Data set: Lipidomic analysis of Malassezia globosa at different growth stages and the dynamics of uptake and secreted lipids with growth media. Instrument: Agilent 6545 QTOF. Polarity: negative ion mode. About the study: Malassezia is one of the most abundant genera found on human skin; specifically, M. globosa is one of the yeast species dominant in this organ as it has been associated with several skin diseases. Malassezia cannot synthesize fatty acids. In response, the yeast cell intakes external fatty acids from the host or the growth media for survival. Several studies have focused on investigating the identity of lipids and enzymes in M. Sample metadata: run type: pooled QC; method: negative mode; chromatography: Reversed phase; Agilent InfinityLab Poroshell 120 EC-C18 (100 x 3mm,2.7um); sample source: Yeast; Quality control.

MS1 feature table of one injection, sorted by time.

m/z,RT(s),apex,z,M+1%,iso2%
530.321,980,2.4e3,-,-,-
112.007,980,1.7e3,-,-,-
335.012,981,1.0e3,-,-,-
1063.252,981,2.3e3,1,75,-
1065.252,982,1.4e3,-,-,-
142.925,983,1.1e3,-,-,-
220.027,983,1.1e3,-,-,-
246.026,984,1.5e3,-,-,-
133.009,985,2.7e3,-,-,-
193.011,986,1.2e3,-,-,-
146.012,986,2.0e3,-,-,-
177.001,986,1.1e3,-,-,-
218.032,987,1.3e3,-,-,-
1010.132,988,1.4e3,-,-,-
381.231,988,1.3e3,-,-,-
1011.131,988,1.5e3,-,-,-
746.615,989,2.0e3,-,-,-
1009.132,989,1.4e3,-,-,-
462.313,989,1.2e3,-,-,-
1175.779,989,1.1e3,-,-,-
458.318,989,1.1e3,-,-,-
200.059,989,1.1e3,-,-,-
187.004,990,3.2e3,-,-,-
186.007,990,2.0e3,-,-,-
128.001,990,1.4e3,-,-,-
339.201,991,3.1e3,-,-,-
1279.100,991,1.5e3,-,-,-
471.383,991,1.3e3,-,-,-
1237.146,991,1.2e3,-,-,-
452.296,991,1.1e3,-,-,-
1145.098,991,1.2e3,1,90,-
729.618,992,1.7e3,-,-,-
1085.131,992,1.6e3,1,88,66
1027.871,992,1.0e3,-,-,-
233.009,992,2.7e3,-,-,-
232.013,992,1.9e3,-,-,-
1055.047,992,2.9e3,-,-,-
451.294,992,2.3e3,-,-,-
415.322,992,1.3e3,-,-,-
558.333,993,1.7e3,-,-,-
490.319,993,1.1e3,-,-,-
246.065,993,1.0e3,-,-,-
530.468,993,2.1e3,-,-,-
1235.148,993,1.2e3,-,-,-
118.997,994,1.2e3,-,-,-
1147.098,994,1.2e3,-,-,-
879.125,994,1.8e3,1,54,-
878.127,994,1.6e3,-,-,-
951.164,995,2.2e3,1,62,-
191.016,995,2.2e3,-,-,-
337.207,995,2.1e3,-,-,-
265.149,995,1.4e3,-,-,-
217.012,995,1.1e3,-,-,-
418.325,995,1.1e3,-,-,-
877.126,996,2.2e3,-,-,-
147.009,996,2.2e3,-,-,-
949.165,996,2.2e3,1,96,-
787.076,996,1.7e3,1,63,53
234.026,996,1.4e3,-,-,-
416.327,996,1.3e3,-,-,-
297.154,996,1.0e3,-,-,-
504.322,997,1.0e3,1,48,-
162.007,997,1.1e3,-,-,-
729.508,998,1.1e3,-,-,-
142.925,998,1.1e3,-,-,-
755.514,999,2.0e3,-,-,-
656.517,999,1.5e3,-,-,-
102.005,999,1.0e3,-,-,-
726.504,999,2.7e3,-,-,-
1279.102,1000,1.1e3,-,-,-
1272.310,1000,1.3e3,-,-,-
1375.308,1000,1.1e3,-,-,-
1387.318,1000,1.7e3,1,68,78
1239.281,1000,1.5e3,-,-,-
1277.102,1000,1.0e3,-,-,-
166.041,1001,2.7e3,-,-,-
1289.303,1001,2.2e3,1,124,88
461.329,1001,1.1e3,-,-,-
1343.314,1001,3.0e3,1,104,105
1247.311,1001,2.5e3,1,96,-
1264.301,1001,2.0e3,1,113,-
1342.315,1001,1.7e3,-,-,-
1278.103,1001,1.4e3,-,-,-
1249.311,1001,3.1e3,1,85,50
1288.306,1001,1.6e3,-,-,-
1329.299,1001,1.4e3,1,112,-
167.038,1001,1.2e3,-,-,-
326.189,1001,1.0e3,-,-,-
1227.303,1002,1.7e3,1,107,104
1230.299,1002,1.3e3,1,56,-
1373.306,1002,1.2e3,1,97,-
1403.309,1002,1.1e3,-,-,-
1238.284,1002,1.5e3,-,-,-
145.049,1002,1.4e3,-,-,-
1357.311,1002,1.4e3,1,129,-
1237.281,1002,1.2e3,-,-,-
1303.302,1002,1.2e3,1,94,-
1271.307,1002,1.1e3,-,-,-
1376.306,1002,1.0e3,-,-,-
297.048,1002,2.2e3,-,-,-
